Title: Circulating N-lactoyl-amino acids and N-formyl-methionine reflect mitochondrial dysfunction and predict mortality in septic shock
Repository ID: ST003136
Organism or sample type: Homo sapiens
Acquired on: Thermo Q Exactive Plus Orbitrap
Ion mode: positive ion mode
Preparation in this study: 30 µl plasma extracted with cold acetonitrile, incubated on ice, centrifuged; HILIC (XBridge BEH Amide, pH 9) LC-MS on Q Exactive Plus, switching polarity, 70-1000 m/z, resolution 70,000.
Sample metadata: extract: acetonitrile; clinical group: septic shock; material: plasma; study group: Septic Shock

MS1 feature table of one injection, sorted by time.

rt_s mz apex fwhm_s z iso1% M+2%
204 351.066 8.1e4 6 - - -
204 444.223 6.2e4 11 - - -
205 272.186 3.3e5 11 - - -
205 211.071 3.0e5 8 - - -
205 133.050 3.0e5 8 - - -
205 157.061 3.0e5 8 - - -
205 180.088 3.0e5 10 - - -
205 97.028 2.0e5 8 - - -
205 79.228 1.6e5 5 - - -
205 223.097 1.4e5 7 - - -
205 418.197 1.1e5 14 - - -
205 175.054 9.9e4 7 - - -
205 514.337 9.2e4 12 - - -
205 251.103 8.3e4 10 - - -
205 317.150 5.7e4 15 - - -
205 169.061 4.7e4 8 - - -
207 229.082 6.0e5 8 1 11 -
207 181.061 4.1e5 10 - - -
207 137.071 3.6e5 38 - - -
207 367.223 3.2e5 10 1 22 -
207 160.133 1.3e5 8 - - -
207 170.081 1.2e5 10 - - -
207 378.177 1.1e5 7 - - -
207 248.128 9.5e4 6 - - -
207 876.070 8.7e4 20 - - -
207 83.086 8.3e4 6 - - -
207 174.113 6.0e4 11 - - -
208 257.149 7.3e5 10 1 12 -
208 74.096 5.2e5 16 - - -
208 139.050 4.7e5 10 - - -
208 125.164 4.5e5 5 - - -
208 159.117 3.1e5 17 - - -
208 159.051 2.0e5 8 - - -
208 224.128 1.3e5 11 - - -
208 111.055 1.2e5 16 - - -
208 130.159 7.6e4 40 - - -
208 230.140 7.2e4 33 - - -
208 174.149 6.4e4 10 - - -
208 761.587 5.8e4 12 - - -
208 318.227 5.2e4 8 - - -
208 194.102 4.7e4 15 - - -
208 118.069 4.6e4 7 - - -
209 116.107 8.5e5 5 - - -
209 259.093 2.2e5 8 - - -
209 122.024 1.5e5 8 - - -
209 179.147 1.3e5 5 - - -
209 165.076 6.6e4 20 - - -
209 140.034 6.1e4 8 - - -
209 323.197 5.4e4 8 - - -
209 119.126 5.0e4 20 - - -
209 718.022 4.6e4 16 - - -
210 128.143 5.3e4 5 - - -
210 164.057 4.8e4 6 - - -
211 603.293 4.5e5 5 1 25 -
211 621.303 3.0e5 5 1 28 -
211 205.122 1.6e5 14 - - -
211 240.071 1.4e5 18 - - -
211 342.227 1.3e5 8 - - -
211 171.088 1.2e5 8 - - -
211 583.323 8.8e4 6 - - -
211 115.054 8.5e4 11 - - -
211 105.070 8.4e4 11 - - -
211 143.082 8.3e4 11 - - -
211 638.329 8.3e4 6 - - -
211 420.551 6.6e4 16 - - -
211 549.064 6.5e4 16 - - -
211 200.128 6.5e4 10 - - -
211 361.273 6.0e4 11 - - -
213 150.113 8.7e5 6 - - -
213 278.190 4.9e5 8 1 25 -
213 154.072 4.5e5 10 - - -
213 430.295 3.8e5 5 - - -
213 133.032 3.8e5 10 - - -
213 102.128 3.2e5 7 - - -
213 591.317 2.9e5 7 1 35 -
213 528.262 2.8e5 8 1 36 -
213 258.170 2.3e5 19 - - -
213 583.255 2.3e5 6 1 39 -
213 79.006 1.7e5 10 - - -
213 233.133 1.7e5 8 - - -
213 79.450 1.7e5 13 - - -
213 285.027 1.6e5 8 - - -
213 416.316 1.4e5 7 - - -
213 117.070 1.3e5 10 - - -
213 120.011 1.1e5 20 - - -
213 191.085 9.8e4 8 - - -
213 581.308 9.0e4 6 - - -
213 206.102 8.6e4 11 - - -
213 113.554 7.8e4 8 - - -
213 545.289 7.7e4 6 - - -
213 599.319 7.4e4 5 - - -
213 115.021 6.2e4 6 - - -
213 95.024 5.7e4 18 - - -
213 343.006 4.9e4 16 - - -
214 126.066 4.3e5 7 - - -
214 298.115 3.5e5 8 - - -
214 158.118 2.3e5 10 - - -
214 579.292 1.5e5 5 - - -
214 505.048 1.5e5 17 - - -
214 597.303 1.4e5 6 - - -
214 182.052 9.9e4 11 - - -
214 103.021 8.2e4 8 - - -
214 139.087 6.6e4 40 - - -
214 337.274 4.7e4 5 - - -
214 472.556 4.6e4 7 - - -
215 112.051 5.5e5 8 - - -
215 589.302 4.5e5 8 1 38 -
215 240.159 2.9e5 8 - - -
215 485.268 2.7e5 5 - - -
215 495.062 2.6e5 26 - - -
215 192.069 2.3e5 13 - - -
215 512.267 1.6e5 7 1 33 -
215 244.093 1.6e5 8 - - -
215 418.554 1.1e5 14 - - -
215 207.049 1.1e5 10 - - -
215 399.165 9.2e4 10 - - -
215 150.058 8.8e4 10 - - -
215 870.078 6.2e4 10 - - -
215 155.070 5.8e4 31 - - -
215 310.550 5.5e4 10 - - -
215 144.102 4.8e4 11 - - -
216 448.051 1.2e6 20 - - -
216 363.144 9.1e5 15 1 23 -
216 91.054 7.1e5 10 - - -
216 303.170 4.7e5 8 1 17 -
216 197.129 3.9e5 8 - - -
216 381.154 3.3e5 10 - - -
216 182.067 3.1e5 8 - - -
216 605.061 2.3e5 18 1 36 -
216 227.175 2.2e5 6 - - -
216 614.390 1.9e5 5 - - -
216 556.053 1.9e5 20 - - -
216 445.054 1.6e5 16 - - -
216 184.118 1.6e5 7 - - -
216 192.105 1.0e5 7 - - -
216 476.191 9.2e4 5 - - -
216 449.048 8.6e4 11 - - -
216 483.234 8.0e4 8 - - -
216 353.171 7.8e4 19 - - -
216 364.551 7.2e4 19 - - -
216 104.053 5.8e4 8 - - -
217 245.150 1.1e6 6 1 12 -
217 129.066 9.5e5 7 - - -
217 167.091 7.3e5 10 1 8 -
217 468.223 3.7e5 7 - - -
217 181.038 2.9e5 19 - - -
217 454.292 2.8e5 6 - - -
217 321.181 2.7e5 5 - - -
217 344.041 2.4e5 18 - - -
217 129.055 2.2e5 12 - - -
217 479.202 2.0e5 10 1 21 -
217 219.076 1.9e5 6 - - -
217 335.160 1.8e5 22 - - -
217 111.044 1.5e5 13 - - -
217 447.051 1.5e5 18 - - -
217 83.049 1.2e5 13 - - -
217 230.046 1.2e5 20 - - -
217 180.066 4.8e4 18 - - -
217 500.053 4.8e4 17 - - -
219 547.305 7.6e5 5 1 29 -
219 530.278 4.9e5 5 1 28 -
219 147.065 3.4e5 12 - - -
219 226.107 2.7e5 6 - - -
219 478.197 2.4e5 7 - - -
219 305.186 1.8e5 7 - - -
219 449.338 1.7e5 5 - - -
219 124.039 1.7e5 16 - - -
219 259.104 1.6e5 8 - - -
219 225.123 1.4e5 5 - - -
219 301.139 1.3e5 10 - - -
219 369.129 1.3e5 6 - - -
219 142.061 1.0e5 18 - - -
219 90.055 9.2e4 17 - - -
219 419.552 8.5e4 12 - - -
219 356.134 8.0e4 6 - - -
219 234.041 7.5e4 20 - - -
219 105.090 7.3e4 17 - - -
219 254.102 6.5e4 7 - - -
219 443.057 5.6e4 12 - - -
219 97.065 5.4e4 19 - - -
219 611.053 5.0e4 18 - - -
219 141.999 5.0e4 7 - - -
220 342.044 1.1e6 20 - - -
220 393.050 1.0e6 18 - - -
220 319.165 7.3e5 7 1 28 -
220 442.059 6.2e5 22 - - -
220 118.123 6.0e5 27 - - -
220 395.047 5.8e5 18 - - -
220 283.050 5.3e5 18 - - -
220 158.154 5.0e5 5 - - -
220 450.047 4.9e5 22 - - -
220 553.058 4.5e5 18 - - -
220 389.056 4.3e5 20 - - -
220 332.243 3.0e5 10 1 16 -
220 79.228 2.6e5 16 - - -
220 630.421 2.5e5 6 1 47 -
220 339.048 2.2e5 14 - - -
220 79.006 2.2e5 8 - - -
220 79.450 2.2e5 8 - - -
220 99.055 2.1e5 41 - - -
220 148.043 1.9e5 6 - - -
220 128.045 1.9e5 13 - - -
220 207.113 1.8e5 9 - - -
220 232.044 1.6e5 22 - - -
220 660.064 1.6e5 26 - - -
220 544.312 1.6e5 5 - - -
220 603.064 1.2e5 13 - - -
220 341.045 1.2e5 12 - - -
220 311.548 1.1e5 8 - - -
220 526.264 1.1e5 7 - - -
220 78.784 9.8e4 18 - - -
220 871.077 9.5e4 11 - - -
220 723.052 9.4e4 19 - - -
220 604.064 8.5e4 8 - - -
220 153.066 8.2e4 30 - - -
220 365.550 8.1e4 11 - - -
220 271.227 7.8e4 14 - - -
220 107.049 7.1e4 18 - - -
220 148.039 5.6e4 38 - - -
220 183.035 5.2e4 13 - - -
220 253.216 5.0e4 13 - - -
220 279.232 4.7e4 7 - - -
221 499.056 1.1e6 23 - - -
221 177.043 1.0e6 19 - - -
221 391.053 1.0e6 20 - - -
221 412.306 9.8e5 5 1 26 -
221 179.040 9.5e5 19 - - -
221 497.059 9.0e5 18 - - -
221 285.047 8.8e5 18 - - -
221 501.053 8.5e5 20 - - -
221 171.076 7.4e5 5 - - -
221 304.129 6.9e5 5 1 20 -
221 323.171 6.5e5 5 - - -
221 595.349 6.5e5 5 1 50 -
221 83.060 6.4e5 6 - - -
221 707.076 6.4e5 20 - - -
221 552.059 6.3e5 18 - - -
221 144.066 5.6e5 14 1 12 -
221 287.044 5.5e5 19 - - -
221 554.057 4.8e5 19 1 44 -
221 101.071 4.8e5 6 - - -
221 310.176 4.4e5 16 - - -
221 324.134 4.2e5 5 - - -
221 721.055 4.2e5 22 - - -
221 219.113 4.1e5 5 - - -
221 551.061 3.9e5 17 - - -
221 649.323 3.9e5 8 1 35 -
221 503.051 3.8e5 20 - - -
221 114.055 3.5e5 14 - - -
221 550.062 2.7e5 13 - - -
221 359.258 2.6e5 5 - - -
221 364.161 2.5e5 5 - - -
221 76.039 2.4e5 12 - - -
221 607.059 2.2e5 18 - - -
221 159.076 2.2e5 12 - - -
221 658.066 2.2e5 18 - - -
221 397.044 2.0e5 18 - - -
221 341.247 2.0e5 5 - - -
221 289.041 1.8e5 14 - - -
221 872.076 1.7e5 7 1 75 -
221 220.097 1.7e5 5 - - -
221 98.060 1.6e5 14 - - -
221 383.331 1.6e5 11 1 33 -
221 452.044 1.5e5 17 - - -
221 662.060 1.5e5 24 - - -
221 158.081 1.4e5 13 - - -
221 875.072 1.4e5 17 - - -
221 609.055 1.3e5 20 - - -
221 656.068 1.2e5 19 - - -
221 79.672 1.2e5 18 - - -
221 337.050 1.1e5 18 - - -
221 341.086 1.1e5 6 - - -
221 113.107 1.1e5 5 - - -
221 184.097 9.4e4 17 - - -
221 319.129 9.3e4 7 - - -
221 392.050 8.5e4 18 - - -
221 309.144 8.3e4 18 - - -
221 101.048 8.1e4 7 - - -
221 664.057 7.9e4 19 - - -
221 118.050 7.5e4 16 - - -
221 328.212 7.4e4 21 - - -
221 131.082 7.1e4 18 - - -
221 71.037 7.0e4 13 - - -
221 394.048 7.0e4 13 - - -
221 88.064 6.8e4 19 - - -
221 120.081 6.6e4 8 - - -
221 145.061 6.5e4 8 - - -
221 93.065 5.9e4 16 - - -
221 366.549 5.9e4 12 - - -
221 154.061 5.5e4 27 - - -
222 302.123 8.5e5 5 - - -
222 256.154 6.8e5 6 1 15 -
222 651.339 5.7e5 6 1 37 24
222 127.050 5.7e5 9 1 9 -
222 157.072 4.6e5 12 - - -
222 224.092 3.5e5 5 - - -
222 456.332 2.6e5 6 - - -
222 301.118 2.4e5 14 - - -
222 183.065 1.6e5 7 - - -
222 126.022 1.5e5 7 - - -
222 88.087 1.5e5 4 - - -
222 166.086 1.5e5 8 - - -
222 467.202 1.4e5 8 - - -
222 145.032 1.2e5 17 - - -
222 271.205 9.4e4 5 - - -
222 168.033 9.0e4 7 - - -
222 154.050 7.1e4 11 - - -
222 198.043 6.1e4 12 - - -
222 109.101 5.9e4 20 - - -
222 193.123 5.8e4 13 - - -
222 205.064 5.8e4 5 - - -
223 170.118 1.1e6 5 - - -
223 157.061 4.8e5 5 - - -
223 188.128 4.0e5 4 - - -
223 206.085 4.0e5 4 - - -
223 303.134 3.1e5 12 1 16 44
223 204.087 3.0e5 5 - - -
223 500.285 2.9e5 6 - - -
223 170.970 2.8e5 10 - - -
223 337.175 2.8e5 8 - - -
223 186.076 2.2e5 8 - - -
223 160.097 2.2e5 6 - - -
223 142.123 2.2e5 4 - - -
223 236.095 1.8e5 5 - - -
223 172.097 1.8e5 6 - - -
223 168.066 1.7e5 7 - - -
223 153.041 1.6e5 8 - - -
223 127.075 1.3e5 7 - - -
223 141.066 1.3e5 17 - - -
223 200.086 1.3e5 12 - - -
223 178.090 1.2e5 7 - - -
223 272.185 1.2e5 9 - - -
223 139.075 1.0e5 7 - - -
223 153.091 1.0e5 5 - - -
223 182.075 9.9e4 11 - - -
223 214.107 9.9e4 7 - - -
223 294.135 9.7e4 5 - - -
223 198.062 8.9e4 5 - - -
223 190.107 7.8e4 22 - - -
223 107.086 7.6e4 5 - - -
223 95.086 7.6e4 24 - - -
223 130.086 7.6e4 29 - - -
223 196.097 7.3e4 20 - - -
223 81.034 6.8e4 16 - - -
223 217.107 6.3e4 8 - - -
223 317.248 6.0e4 6 - - -
223 81.070 5.8e4 6 - - -
223 310.129 5.3e4 11 - - -
223 156.102 4.9e4 24 - - -
224 125.071 5.4e5 15 - - -
224 182.048 4.3e5 5 - - -
224 123.055 4.2e5 13 - - -
224 113.060 2.9e5 5 - - -
224 187.071 2.7e5 10 - - -
224 307.165 2.6e5 10 - - -
224 97.076 1.7e5 12 - - -
224 188.074 1.6e5 5 - - -
224 182.102 1.6e5 8 - - -
224 224.049 1.0e5 8 - - -
224 204.123 9.8e4 5 - - -
224 221.041 6.2e4 17 - - -
224 126.055 6.2e4 30 - - -
224 196.054 5.6e4 7 - - -
224 185.056 5.3e4 8 - - -
224 95.060 5.1e4 16 - - -
226 271.092 1.1e6 8 1 11 -
226 102.066 2.4e5 7 - - -
226 394.172 1.9e5 6 - - -
226 131.058 1.5e5 11 - - -
226 229.155 1.4e5 5 - - -
226 287.201 1.1e5 5 - - -
226 269.190 9.5e4 5 - - -
226 190.144 8.0e4 12 - - -
226 286.076 7.7e4 13 - - -
226 202.107 5.6e4 11 - - -
226 315.232 5.4e4 10 - - -
227 196.061 6.3e5 6 - - -
227 466.316 5.4e5 7 1 31 -
227 150.113 2.2e5 6 - - -
227 430.295 2.2e5 7 - - -
227 448.306 2.2e5 5 - - -
227 483.343 1.6e5 5 - - -
227 230.102 1.6e5 6 - - -
227 256.224 1.2e5 7 - - -
227 393.223 1.1e5 10 - - -
227 196.047 1.0e5 4 - - -
227 412.285 9.4e4 6 - - -
227 500.202 9.2e4 5 - - -
227 187.097 6.7e4 11 - - -
227 258.081 4.8e4 5 - - -
228 414.054 5.2e5 6 - - -
228 244.066 5.0e5 6 - - -
228 254.220 3.6e5 7 - - -
228 305.150 3.6e5 8 1 19 -
228 120.044 3.1e5 5 - - -
228 85.028 2.6e5 10 - - -
228 286.140 2.4e5 7 - - -
228 252.125 1.6e5 7 - - -
228 132.102 1.6e5 7 - - -
228 138.055 1.4e5 17 - - -
